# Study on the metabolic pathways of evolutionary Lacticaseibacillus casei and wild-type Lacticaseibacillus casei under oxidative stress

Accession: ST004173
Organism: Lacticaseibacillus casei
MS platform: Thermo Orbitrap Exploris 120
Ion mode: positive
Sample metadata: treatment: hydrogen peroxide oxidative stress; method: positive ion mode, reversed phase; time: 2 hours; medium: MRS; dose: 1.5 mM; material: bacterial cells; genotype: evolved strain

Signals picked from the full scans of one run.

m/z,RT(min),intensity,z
159.113,0.70,7.4e6,-
251.114,0.70,6.2e6,-
289.151,0.70,5.9e6,-
372.188,0.70,5.8e6,-
303.166,0.70,5.8e6,-
641.336,0.70,5.5e6,1
361.172,0.70,5.5e6,-
313.175,0.70,5.5e6,2
501.230,0.70,4.9e6,-
428.262,0.70,4.9e6,-
247.140,0.70,4.9e6,-
112.087,0.70,4.8e6,-
263.653,0.70,4.4e6,-
345.225,0.70,4.3e6,-
486.231,0.70,4.3e6,-
558.252,0.70,4.2e6,2
188.121,0.70,4.0e6,-
299.171,0.70,4.0e6,-
570.300,0.70,3.9e6,-
329.182,0.70,3.8e6,-
485.308,0.70,3.8e6,-
434.717,0.70,3.6e6,-
334.161,0.70,3.6e6,-
264.108,0.70,3.4e6,-
180.136,0.70,3.4e6,-
233.103,0.70,3.3e6,-
415.192,0.70,3.3e6,-
767.406,0.70,3.2e6,-
292.150,0.70,3.1e6,-
326.182,0.70,3.1e6,-
201.626,0.70,3.1e6,-
472.202,0.70,3.1e6,-
542.257,0.70,3.0e6,-
451.711,0.70,2.9e6,-
375.236,0.70,2.9e6,-
181.126,0.70,2.8e6,-
356.193,0.70,2.8e6,-
402.198,0.70,2.7e6,-
383.696,0.70,2.6e6,-
227.103,0.70,2.6e6,-
359.172,0.70,2.5e6,-
243.146,0.70,2.3e6,-
224.139,0.70,2.3e6,-
418.193,0.70,2.3e6,-
209.126,0.70,2.2e6,-
602.242,0.70,2.1e6,-
189.098,0.70,2.1e6,-
392.204,0.70,2.1e6,-
202.629,0.70,2.1e6,-
238.639,0.70,2.1e6,-
476.198,0.70,2.1e6,-
256.645,0.70,2.0e6,-
434.188,0.70,2.0e6,-
553.001,0.70,1.9e6,-
491.212,0.70,1.9e6,-
170.081,0.71,1.0e7,-
236.150,0.71,7.3e6,-
230.186,0.71,6.8e6,-
414.197,0.71,6.8e6,-
364.065,0.71,5.2e6,-
522.186,0.71,5.0e6,-
310.177,0.71,4.9e6,-
517.225,0.71,4.7e6,-
275.171,0.71,4.1e6,-
471.293,0.71,3.8e6,-
174.113,0.71,3.6e6,-
294.119,0.71,3.3e6,-
305.134,0.71,2.9e6,-
264.661,0.71,2.9e6,-
171.076,0.71,2.9e6,-
429.209,0.71,2.9e6,-
186.087,0.71,2.3e6,-
247.176,0.71,2.3e6,-
521.221,0.71,2.2e6,-
347.193,0.71,2.2e6,-
460.202,0.71,2.1e6,-
209.637,0.71,2.1e6,-
375.188,0.71,2.1e6,-
302.135,0.71,2.0e6,-
137.046,0.71,3.8e6,-
689.273,0.71,2.5e6,-
526.262,0.71,2.2e6,-
687.295,0.71,1.9e6,-
470.236,0.72,4.2e6,-
237.135,0.72,3.2e6,-
490.214,0.72,2.9e6,-
104.107,0.74,1.0e7,1
213.123,0.74,9.3e6,-
106.050,0.74,8.9e6,-
304.151,0.74,3.3e6,-
414.046,0.74,2.0e6,-
158.092,0.74,8.6e6,-
166.053,0.74,6.3e6,1
176.122,0.74,3.4e6,-
74.060,0.75,5.0e6,-
266.123,0.75,9.7e6,1
365.106,0.75,2.7e6,-
315.166,0.76,6.1e6,1
219.134,0.76,3.8e6,1
342.140,0.76,3.4e6,-
234.097,0.76,2.8e6,-
100.076,0.76,1.2e7,-
332.967,0.76,2.2e6,-
310.113,0.77,3.5e6,-
427.017,0.77,2.3e6,-
426.009,0.77,2.3e6,-
261.037,0.77,2.1e6,-
344.134,0.78,3.5e6,-
260.160,0.79,3.7e6,1
230.990,0.79,1.0e7,-
124.039,0.79,8.3e6,1
216.020,0.79,2.8e6,-
321.172,0.80,2.4e6,2
437.973,0.81,3.2e6,-
242.982,0.81,5.4e6,-
325.043,0.82,3.6e6,1
287.980,0.83,5.0e6,-
246.145,0.85,2.9e6,-
226.155,0.87,7.9e6,1
110.020,0.87,4.3e6,-
233.982,0.87,2.2e6,-
111.020,0.87,2.6e6,-
317.146,0.90,2.1e6,1
98.512,0.91,7.0e6,-
208.616,0.91,2.9e6,2
182.985,0.91,5.2e6,1
141.959,0.91,4.9e6,-
158.961,0.91,3.8e6,-
90.507,0.91,2.9e6,-
172.977,0.91,2.7e6,-
99.512,0.91,2.2e6,-
186.956,0.91,1.9e6,-
112.051,0.92,3.5e6,-
135.084,0.92,2.1e6,-
136.062,0.92,1.5e7,1
324.059,0.92,1.2e7,1
152.057,0.93,1.2e7,1
244.093,0.93,4.9e6,1
264.108,0.93,3.8e6,-
118.091,0.93,3.2e6,-
118.082,0.93,4.4e6,-
118.092,0.93,3.6e6,-
118.081,0.93,3.3e6,-
274.187,0.93,2.9e6,-
375.151,0.93,2.7e6,-
130.086,0.94,1.4e7,1
305.134,0.94,3.6e6,-
248.124,0.94,2.4e6,-
233.113,0.94,7.2e6,-
310.113,0.94,6.2e6,-
130.097,0.94,5.2e6,-
291.479,0.94,4.7e6,3
203.103,0.94,4.3e6,-
146.092,0.94,3.9e6,-
373.172,0.94,3.8e6,-
217.129,0.94,3.8e6,-
363.151,0.94,3.1e6,-
432.173,0.94,2.8e6,-
333.141,0.94,2.4e6,-
228.098,0.94,2.4e6,-
260.124,0.94,2.4e6,-
310.152,0.94,2.1e6,-
210.061,0.95,1.4e7,1
294.118,0.95,1.4e7,1
170.081,0.95,1.4e7,1
330.060,0.95,1.4e7,1
175.024,0.95,1.3e7,-
286.151,0.95,1.3e7,1
307.033,0.95,1.1e7,1
258.109,0.95,1.1e7,1
147.029,0.95,1.0e7,-
343.161,0.95,1.0e7,1
231.098,0.95,1.0e7,1
171.076,0.95,9.4e6,-
189.123,0.95,8.9e6,-
193.034,0.95,8.7e6,-
420.173,0.95,8.1e6,1
574.247,0.95,7.3e6,1
217.082,0.95,6.4e6,-
113.035,0.95,6.4e6,-
228.145,0.95,6.1e6,-
259.129,0.95,6.1e6,-
272.640,0.95,6.0e6,2
445.204,0.95,5.9e6,-
332.076,0.95,5.8e6,-
200.619,0.95,5.6e6,-
176.092,0.95,5.5e6,-
446.188,0.95,5.5e6,1
430.193,0.95,5.4e6,1
560.231,0.95,5.4e6,1
213.016,0.95,5.2e6,-
320.145,0.95,5.2e6,-
174.113,0.95,5.0e6,-
334.161,0.95,4.9e6,-
522.186,0.95,4.9e6,1
317.218,0.95,4.8e6,-
159.113,0.95,4.8e6,-
249.145,0.95,4.7e6,2
347.156,0.95,4.7e6,-
321.093,0.95,4.7e6,-
372.188,0.95,4.7e6,-
230.186,0.95,4.5e6,-
144.066,0.95,4.5e6,-
167.110,0.95,4.5e6,-
227.066,0.95,4.4e6,-
242.150,0.95,4.4e6,-
556.092,0.95,4.3e6,-
519.205,0.95,4.2e6,-
268.103,0.95,4.1e6,-
195.123,0.95,4.0e6,-
157.013,0.95,3.9e6,-
462.183,0.95,3.9e6,-
333.213,0.95,3.8e6,-
208.064,0.95,3.8e6,-
162.076,0.95,3.7e6,-
144.605,0.95,3.5e6,-
319.161,0.95,3.5e6,-
139.003,0.95,3.4e6,-
289.151,0.95,3.4e6,-
169.061,0.95,3.2e6,-
260.197,0.95,3.2e6,-
410.183,0.95,3.2e6,2
352.664,0.95,3.2e6,-
251.114,0.95,3.1e6,-
515.138,0.95,2.9e6,-
688.102,0.95,2.9e6,-
397.220,0.95,2.9e6,-
416.196,0.95,2.9e6,2
404.178,0.95,2.9e6,-
145.109,0.95,2.8e6,-
247.140,0.95,2.7e6,-
436.715,0.95,2.6e6,2
275.171,0.95,2.6e6,-
188.116,0.95,2.6e6,-
189.087,0.95,2.6e6,-
238.618,0.95,2.5e6,-
274.139,0.95,2.5e6,-
538.218,0.95,2.4e6,2
166.121,0.95,2.4e6,-
379.098,0.95,2.4e6,-
391.146,0.95,2.3e6,-
631.008,0.95,2.3e6,-
343.173,0.95,2.3e6,-
435.172,0.95,2.3e6,-
164.092,0.95,2.3e6,-
349.054,0.95,2.2e6,-
269.113,0.95,2.1e6,-
377.167,0.95,2.1e6,-
415.193,0.95,2.1e6,-
275.135,0.95,2.0e6,-
198.076,0.95,2.0e6,-
407.044,0.95,2.0e6,-
381.151,0.95,1.9e6,-
317.182,0.95,1.9e6,-
246.145,0.95,1.3e7,1
129.066,0.95,1.3e7,-
262.140,0.95,1.1e7,1
244.129,0.95,1.1e7,-
388.183,0.95,1.1e7,1
245.077,0.95,1.0e7,-
303.166,0.95,9.6e6,1
274.092,0.95,8.6e6,1
331.161,0.95,6.8e6,-
310.176,0.95,6.1e6,1
189.098,0.95,5.0e6,-
227.103,0.95,4.4e6,-
307.083,0.95,4.2e6,-
521.221,0.95,4.0e6,-
354.096,0.95,3.5e6,-
216.626,0.95,3.4e6,-
255.461,0.95,3.4e6,3
376.183,0.95,3.3e6,-
257.143,0.95,3.0e6,-
358.172,0.95,2.9e6,-
325.124,0.95,2.9e6,-
347.229,0.95,2.6e6,-
303.203,0.95,2.5e6,-
187.623,0.95,2.3e6,-
178.600,0.95,2.2e6,-
174.118,0.96,3.3e6,-
277.085,0.96,3.3e6,-
356.691,0.96,3.2e6,2
276.156,0.96,2.9e6,-
263.653,0.96,2.5e6,-
418.193,0.96,2.1e6,-
517.225,0.96,1.9e6,-
437.973,0.96,1.4e7,-
245.113,0.96,4.4e6,-
233.103,0.96,2.5e6,-
337.160,0.96,2.5e6,-
335.977,0.96,2.0e6,-
308.021,0.96,1.9e6,-
287.980,0.97,1.1e7,1
217.118,0.97,1.1e7,1
153.041,0.97,1.1e7,-
351.176,0.97,2.5e6,-
472.215,0.97,2.2e6,-
158.092,0.97,1.2e7,1
285.653,0.97,1.1e7,-
476.199,0.97,7.6e6,1
269.161,0.97,4.4e6,-
230.113,0.97,4.3e6,-
322.077,0.97,3.0e6,-
74.024,0.97,2.7e6,-
568.023,0.97,2.1e6,-
338.182,0.98,3.6e6,1
427.709,0.98,3.4e6,2
256.645,0.98,3.3e6,-
236.116,0.98,2.2e6,-
188.121,0.98,2.0e6,-
375.996,0.98,6.3e6,1
233.149,0.98,5.0e6,1
538.181,0.98,2.8e6,1
303.146,0.98,2.6e6,-
330.998,0.98,2.4e6,-
361.172,0.98,1.0e7,1
136.076,0.98,9.2e6,1
282.118,0.98,5.0e6,-
505.039,0.98,5.0e6,1
633.074,0.98,2.4e6,1
329.182,0.98,1.9e6,-
90.055,0.99,1.1e7,-
229.975,0.99,6.5e6,-
271.001,0.99,5.4e6,1
294.181,0.99,5.2e6,1
313.012,0.99,4.9e6,-
442.054,0.99,4.3e6,1
147.594,0.99,4.2e6,-
74.096,0.99,3.7e6,-
359.017,0.99,3.3e6,-
289.139,0.99,3.2e6,-
558.252,0.99,3.1e6,1
331.662,0.99,2.9e6,2
180.136,0.99,1.9e6,-
133.515,0.99,4.2e6,-
216.123,0.99,2.1e6,-
258.145,0.99,2.0e6,-
275.171,1.00,6.2e6,1
74.060,1.00,3.4e6,-
213.123,1.00,1.4e7,1
245.077,1.00,9.9e6,1
486.231,1.00,5.8e6,1
361.245,1.00,1.9e6,-
113.035,1.01,1.2e7,1
314.092,1.01,2.8e6,-
216.098,1.01,2.2e6,-
331.198,1.01,4.5e6,1
283.129,1.01,4.1e6,-
118.050,1.01,3.0e6,-
297.108,1.02,6.9e6,1
322.143,1.02,5.3e6,1
326.124,1.02,3.8e6,1
389.239,1.02,2.9e6,-
375.223,1.02,2.3e6,-
237.135,1.02,1.0e7,1
414.198,1.02,4.8e6,1
195.123,1.02,3.7e6,-
188.116,1.02,3.5e6,2
345.225,1.02,3.2e6,-
408.198,1.02,2.1e6,-
173.116,1.03,6.9e6,2
501.231,1.03,3.8e6,1
485.308,1.03,2.8e6,1
216.626,1.03,2.4e6,-
212.103,1.03,5.2e6,-
90.507,1.03,3.2e6,-
348.070,1.04,1.3e7,1
472.204,1.04,9.4e6,1
262.140,1.04,8.1e6,1
526.262,1.04,4.6e6,1
491.210,1.04,4.1e6,1
491.757,1.04,3.2e6,2
231.631,1.04,2.6e6,-
99.512,1.04,2.1e6,-
306.668,1.04,2.0e6,-
345.177,1.04,8.2e6,1
328.174,1.04,7.1e6,3
269.161,1.04,5.6e6,1
289.151,1.04,5.4e6,1
405.198,1.04,4.3e6,1
107.599,1.04,2.9e6,-
190.071,1.04,2.2e6,-
462.220,1.04,2.0e6,-
98.512,1.05,8.3e6,-
188.121,1.05,3.0e6,-
141.959,1.05,4.6e6,-
200.103,1.05,2.6e6,-
252.132,1.05,2.5e6,-
236.150,1.05,1.5e7,2
451.711,1.05,6.1e6,2
362.086,1.05,4.1e6,-
171.113,1.05,3.3e6,-
184.618,1.05,2.7e6,-
261.090,1.05,2.3e6,-
186.956,1.05,2.2e6,-
179.620,1.05,1.9e6,-
303.166,1.06,7.4e6,1
558.749,1.06,4.1e6,2
554.305,1.06,3.7e6,1
542.186,1.06,3.5e6,1
